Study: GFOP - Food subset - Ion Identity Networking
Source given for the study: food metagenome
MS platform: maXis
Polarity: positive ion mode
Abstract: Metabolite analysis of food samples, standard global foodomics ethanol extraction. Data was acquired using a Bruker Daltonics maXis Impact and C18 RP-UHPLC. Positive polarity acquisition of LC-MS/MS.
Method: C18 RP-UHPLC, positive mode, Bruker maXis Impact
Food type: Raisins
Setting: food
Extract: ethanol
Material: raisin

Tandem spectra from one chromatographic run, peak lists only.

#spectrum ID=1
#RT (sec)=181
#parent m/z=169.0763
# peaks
[169.075,100]
[115.054,22]
[142.067,7]
[155.072,5]
[84.960,4]
$$$$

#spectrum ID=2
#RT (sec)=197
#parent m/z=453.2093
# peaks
[453.210,100]
[199.075,15]
[435.202,7]
[107.050,4]
$$$$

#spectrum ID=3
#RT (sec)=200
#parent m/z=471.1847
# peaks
[471.183,100]
[234.086,19]
[441.172,7]
[259.077,6]
[185.042,5]
[440.171,4]
[263.097,4]
[219.063,3]
[235.088,3]
[140.066,3]
[469.199,3]
$$$$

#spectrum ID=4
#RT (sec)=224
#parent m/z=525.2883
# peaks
[525.290,100]
[281.151,5]
$$$$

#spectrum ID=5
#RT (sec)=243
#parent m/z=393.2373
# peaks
[229.086,100]
[135.044,37]
[107.049,16]
[229.154,14]
[241.089,12]
[239.151,10]
[230.090,10]
[119.050,9]
[155.081,8]
[183.079,8]
[313.197,7]
[211.074,6]
[127.040,6]
[85.030,6]
[70.068,5]
[97.028,5]
[242.128,4]
[256.176,4]
[145.065,4]
[265.087,4]
[145.051,4]
[147.042,4]
[183.148,4]
[253.084,4]
[197.102,4]
[185.106,4]
[295.098,3]
[120.055,3]
[225.094,3]
[115.089,3]
[184.085,3]
[165.070,3]
[231.085,3]
[285.208,3]
[267.099,3]
[163.038,3]
$$$$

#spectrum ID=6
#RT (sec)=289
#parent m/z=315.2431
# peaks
[131.049,100]
[185.200,32]
[103.055,25]
[132.054,15]
[149.059,11]
[216.138,4]
[104.057,4]
[315.244,3]
[148.074,3]
$$$$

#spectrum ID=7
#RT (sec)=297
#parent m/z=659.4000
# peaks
[151.075,100]
[191.106,83]
[205.122,51]
[461.327,30]
[177.091,17]
[192.111,16]
[462.331,13]
[152.080,12]
[219.140,7]
[206.124,6]
[415.324,6]
[217.086,5]
[220.142,5]
[123.082,5]
[165.088,5]
[443.327,4]
[178.097,4]
[245.116,4]
[175.074,3]
[251.239,3]
$$$$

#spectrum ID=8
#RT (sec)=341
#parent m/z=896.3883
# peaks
[298.275,100]
[734.341,34]
[896.387,24]
[558.301,18]
[299.277,14]
[735.334,13]
[261.036,7]
[280.267,7]
[559.309,6]
[281.274,5]
[300.281,4]
[736.341,4]
[316.280,3]
[560.308,2]
$$$$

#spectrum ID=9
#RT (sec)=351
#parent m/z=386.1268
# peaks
[229.108,100]
[386.126,49]
[231.123,43]
[230.114,27]
[311.079,9]
[232.126,9]
[202.098,8]
[320.156,7]
[215.091,6]
[156.010,6]
[108.045,5]
$$$$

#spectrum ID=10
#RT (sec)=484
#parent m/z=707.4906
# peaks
[707.493,100]
[184.074,6]
[606.552,1]
$$$$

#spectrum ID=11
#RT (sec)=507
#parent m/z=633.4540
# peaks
[633.455,100]
[631.446,1]
$$$$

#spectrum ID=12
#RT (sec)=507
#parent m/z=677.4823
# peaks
[677.479,100]
[498.417,11]
[184.075,11]
[142.086,6]
$$$$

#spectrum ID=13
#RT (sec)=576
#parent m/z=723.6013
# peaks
[723.601,100]
[184.074,5]
[622.485,2]
[721.471,1]
[579.528,1]
[600.506,1]
[623.492,1]
[185.076,1]
[577.509,1]
$$$$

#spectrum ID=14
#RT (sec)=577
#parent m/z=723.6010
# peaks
[723.601,100]
[184.073,22]
[622.485,6]
[720.463,4]
[526.454,4]
[721.467,3]
[623.487,3]
[579.509,3]
[721.519,3]
$$$$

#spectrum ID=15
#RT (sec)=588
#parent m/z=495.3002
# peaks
[495.301,100]
[184.072,2]
$$$$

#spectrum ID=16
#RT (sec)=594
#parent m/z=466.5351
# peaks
[466.535,100]
[464.522,20]
[464.423,19]
[242.280,4]
$$$$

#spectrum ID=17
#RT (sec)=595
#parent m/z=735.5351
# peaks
[306.280,100]
[599.500,93]
[184.074,91]
[117.091,74]
[108.087,70]
[597.482,68]
[175.133,63]
[164.010,45]
[575.504,45]
[337.272,43]
[733.498,41]
[115.076,40]
[695.463,35]
[733.556,34]
[157.120,28]
[601.513,25]
$$$$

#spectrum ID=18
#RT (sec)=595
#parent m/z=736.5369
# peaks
[736.534,100]
[601.520,4]
[599.502,4]
[306.279,3]
[597.489,2]
[117.091,2]
[184.073,2]
[120.966,2]
[108.087,2]
[575.496,1]
[175.133,1]
[600.511,1]
[115.074,1]
[734.578,1]
[87.047,1]
[339.293,1]
[695.469,1]
[95.087,1]
[233.172,1]
[645.442,1]
[263.237,1]
[482.317,1]
[166.129,1]
[696.460,1]
[734.524,1]
[337.279,1]
$$$$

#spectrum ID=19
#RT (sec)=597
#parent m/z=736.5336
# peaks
[736.534,100]
[601.517,1]
[599.506,1]
[306.281,1]
[184.075,1]
[175.133,1]
[157.124,1]
[108.086,1]
[733.521,1]
[574.479,1]
$$$$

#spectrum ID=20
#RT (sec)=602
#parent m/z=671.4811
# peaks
[671.485,100]
[573.487,28]
[669.425,16]
[574.491,11]
[669.929,9]
[261.225,8]
[575.505,8]
[668.402,7]
[313.275,6]
[337.236,5]
[393.257,5]
[391.239,4]
[335.215,4]
[109.104,4]
$$$$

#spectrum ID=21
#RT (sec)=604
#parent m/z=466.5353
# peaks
[466.536,100]
[464.425,14]
[464.516,11]
[242.280,3]
$$$$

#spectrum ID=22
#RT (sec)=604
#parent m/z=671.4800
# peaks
[671.485,100]
[573.489,42]
[669.426,26]
[669.929,15]
[574.493,12]
[313.273,12]
[575.502,9]
[184.075,8]
[668.409,8]
[335.220,8]
[337.275,7]
[95.089,6]
[239.231,6]
[337.235,6]
[391.246,6]
[261.225,6]
[669.337,6]
[571.472,5]
$$$$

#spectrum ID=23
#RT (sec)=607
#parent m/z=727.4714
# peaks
[727.471,100]
[184.073,86]
[589.523,7]
[339.289,5]
[704.474,5]
[704.967,5]
[627.456,3]
[631.492,3]
[725.497,2]
[705.479,2]
[649.418,2]
[87.043,2]
[475.285,2]
$$$$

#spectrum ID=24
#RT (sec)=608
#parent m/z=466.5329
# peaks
[466.534,100]
[464.516,12]
[464.428,10]
[242.282,3]
$$$$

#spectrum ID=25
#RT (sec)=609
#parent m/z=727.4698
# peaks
[184.073,100]
[727.472,48]
[589.513,7]
[590.524,3]
[704.973,3]
[704.456,3]
[339.289,2]
$$$$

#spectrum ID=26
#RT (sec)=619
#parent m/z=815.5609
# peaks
[815.561,100]
[184.074,89]
[185.080,6]
[812.615,3]
[813.620,2]
[813.682,2]
$$$$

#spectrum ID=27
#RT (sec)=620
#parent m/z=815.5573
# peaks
[815.561,100]
[184.074,94]
[185.077,4]
[813.628,2]
[812.604,2]
$$$$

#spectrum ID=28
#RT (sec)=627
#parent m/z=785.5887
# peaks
[184.073,100]
[185.077,6]
[782.563,5]
[785.589,4]
[146.982,3]
[502.329,2]
$$$$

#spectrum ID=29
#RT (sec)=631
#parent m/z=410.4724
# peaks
[410.473,100]
[184.076,13]
[174.991,6]
[125.000,5]
[189.008,5]
[157.020,5]
[225.042,4]
[171.038,4]
[176.989,4]
[86.097,3]
[128.984,3]
[171.009,3]
$$$$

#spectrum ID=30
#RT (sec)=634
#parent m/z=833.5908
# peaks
[575.504,100]
[576.506,33]
[184.072,15]
[389.248,12]
[117.092,12]
[563.376,11]
[505.337,11]
[621.416,10]
[447.290,8]
[795.548,8]
[186.122,7]
[263.236,7]
[175.132,7]
[679.462,7]
[233.174,6]
[577.512,6]
[680.465,5]
[506.333,5]
[262.050,5]
[737.508,5]
[390.256,5]
[313.274,4]
[622.419,4]
[738.512,4]
[115.076,4]
[564.380,4]
[157.122,4]
[337.274,4]
[157.105,4]
[239.229,3]
[796.552,3]
[99.081,3]
[215.144,3]
[448.302,3]
[634.569,3]
[561.361,3]
$$$$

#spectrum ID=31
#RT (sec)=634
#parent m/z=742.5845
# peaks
[262.252,100]
[184.073,48]
[601.516,34]
[544.510,34]
[573.489,24]
[562.518,21]
[263.254,18]
[545.507,16]
[300.289,14]
[280.265,13]
[306.281,12]
[546.520,12]
[602.519,12]
[724.572,11]
[250.253,11]
[308.297,10]
[599.505,9]
[563.527,9]
[233.225,8]
[600.504,8]
[339.286,6]
[245.227,6]
[603.526,5]
[605.548,5]
[439.376,5]
[123.118,4]
[532.511,4]
[337.259,4]
[107.088,4]
[574.492,4]
[307.289,4]
$$$$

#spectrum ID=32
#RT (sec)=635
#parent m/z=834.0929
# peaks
[575.503,100]
[576.505,32]
[184.073,20]
[447.295,11]
[117.090,10]
[563.375,8]
[621.423,7]
[577.511,7]
[175.131,7]
[389.254,7]
[737.506,7]
[157.102,7]
[679.457,6]
[157.123,6]
[239.237,5]
[505.339,5]
[186.126,5]
[795.543,4]
[652.585,4]
[115.075,4]
[619.404,4]
[331.215,4]
[262.049,4]
[233.173,4]
[564.373,4]
[575.409,4]
[503.318,4]
[506.341,4]
[206.143,3]
[622.414,3]
[95.086,3]
[780.545,3]
[735.475,3]
[137.130,3]
[738.517,3]
[599.508,2]
$$$$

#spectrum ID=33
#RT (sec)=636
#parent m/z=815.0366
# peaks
[815.035,100]
[184.073,53]
[791.521,4]
[475.286,3]
[649.409,3]
[185.077,3]
[591.375,3]
[792.032,3]
[417.246,2]
[502.323,2]
[533.326,2]
[531.408,2]
[575.508,2]
[707.461,2]
[811.588,2]
[184.022,2]
[812.565,2]
[504.348,2]
[765.490,2]
[812.624,1]
[87.045,1]
[532.410,1]
[792.540,1]
[765.533,1]
[478.333,1]
[203.124,1]
[533.423,1]
$$$$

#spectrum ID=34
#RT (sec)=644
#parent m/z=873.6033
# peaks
[873.603,100]
[575.505,4]
[184.071,3]
[563.375,2]
[117.093,2]
[175.135,2]
[186.123,2]
[389.248,2]
[244.166,2]
[795.538,2]
[871.600,1]
[679.456,1]
[806.569,1]
[621.424,1]
[737.504,1]
[157.103,1]
[283.265,1]
[504.348,1]
[502.330,1]
[447.292,1]
[87.045,1]
[796.546,1]
[747.502,1]
$$$$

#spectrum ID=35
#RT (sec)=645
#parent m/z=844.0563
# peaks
[844.056,100]
[533.326,3]
[591.377,3]
[184.071,3]
[649.419,3]
[820.558,2]
[841.577,2]
[475.287,2]
[417.244,2]
[592.378,1]
[707.467,1]
[780.553,1]
[117.093,1]
[502.327,1]
[200.120,1]
[821.055,1]
$$$$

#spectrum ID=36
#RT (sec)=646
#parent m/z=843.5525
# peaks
[843.553,100]
[184.072,3]
[841.583,3]
[475.285,3]
[87.046,2]
[649.412,2]
[707.448,2]
[841.078,2]
[533.330,2]
[820.547,2]
[821.053,2]
[200.123,1]
[780.559,1]
[591.369,1]
[823.563,1]
[765.497,1]
[157.120,1]
[721.474,1]
[417.244,1]
[476.291,1]
[359.207,1]
[840.608,1]
[229.139,1]
[650.410,1]
[473.273,1]
[841.905,1]
[203.128,1]
[287.188,1]
$$$$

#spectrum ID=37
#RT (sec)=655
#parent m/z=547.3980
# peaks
[547.399,100]
[243.157,12]
[409.335,8]
[437.363,8]
[545.366,8]
[265.142,7]
[459.349,5]
[438.359,5]
[265.251,5]
[149.132,4]
[121.100,3]
$$$$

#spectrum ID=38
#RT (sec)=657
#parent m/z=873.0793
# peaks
[873.077,100]
[475.287,4]
[533.329,3]
[591.371,3]
[649.414,2]
[870.601,2]
[849.573,2]
[417.242,2]
[707.464,2]
[823.536,2]
[87.045,2]
[184.072,2]
[157.123,2]
[765.502,1]
[502.325,1]
[575.503,1]
[504.350,1]
[850.072,1]
[766.485,1]
[359.205,1]
[283.261,1]
[229.141,1]
[870.109,1]
[592.367,1]
[117.093,1]
[871.112,1]
[824.561,1]
[203.129,1]
[850.574,1]
[708.460,1]
$$$$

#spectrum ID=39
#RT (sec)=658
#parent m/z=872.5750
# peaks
[872.577,100]
[533.331,4]
[707.453,3]
[475.293,3]
[870.598,3]
[765.503,3]
[591.373,2]
[649.417,2]
[417.250,2]
[359.206,2]
[849.576,2]
[850.074,2]
[850.583,2]
[592.378,1]
[229.144,1]
[708.461,1]
[766.495,1]
[184.069,1]
[824.556,1]
[200.118,1]
[476.286,1]
[870.096,1]
[87.043,1]
[502.343,1]
[283.270,1]
[806.568,1]
[504.341,1]
$$$$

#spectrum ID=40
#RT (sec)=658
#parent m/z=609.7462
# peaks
[609.744,100]
[282.291,6]
[606.433,5]
[607.529,5]
[308.292,4]
[329.208,4]
$$$$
